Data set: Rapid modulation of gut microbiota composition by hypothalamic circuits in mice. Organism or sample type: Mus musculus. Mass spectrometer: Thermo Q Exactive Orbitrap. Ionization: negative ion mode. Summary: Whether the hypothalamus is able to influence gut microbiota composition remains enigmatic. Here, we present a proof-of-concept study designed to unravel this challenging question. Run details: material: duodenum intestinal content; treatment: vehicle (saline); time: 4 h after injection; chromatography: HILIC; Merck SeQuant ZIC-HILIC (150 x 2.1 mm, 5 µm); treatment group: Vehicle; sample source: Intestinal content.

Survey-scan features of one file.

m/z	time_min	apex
317.1832	18.05	5.6e4
178.9783	18.05	4.5e4
90.9114	18.05	4.5e4
274.1519	18.10	1.6e5
347.1939	18.10	1.5e5
217.1200	18.10	2.7e4
303.1673	18.16	9.5e4
174.0419	18.16	7.8e4
163.0413	18.16	3.9e4
295.2280	18.16	3.1e4
182.9227	18.16	2.5e4
210.9320	18.16	2.4e4
313.0985	18.21	6.3e4
141.0320	18.21	3.3e4
91.0277	18.26	4.5e5
216.1360	18.26	2.6e5
228.9991	18.26	1.4e5
142.9974	18.26	4.6e4
136.9112	18.26	3.3e4
136.0295	18.26	3.3e4
90.9936	18.32	1.4e5
159.9664	18.32	6.1e4
467.3019	18.32	4.6e4
62.9854	18.32	3.8e4
178.0521	18.32	3.0e4
220.9628	18.32	2.5e4
84.0097	18.37	4.6e4
119.0555	18.37	4.2e4
91.0975	18.37	3.6e4
182.8974	18.37	2.5e4
90.9806	18.43	3.8e5
246.1461	18.43	3.4e5
146.9247	18.43	3.9e4
96.0100	18.48	5.2e4
115.0162	18.48	4.7e4
73.0297	18.48	3.9e4
84.9437	18.48	3.8e4
281.2487	18.48	2.6e4
202.1205	18.53	1.1e5
295.2280	18.53	4.9e4
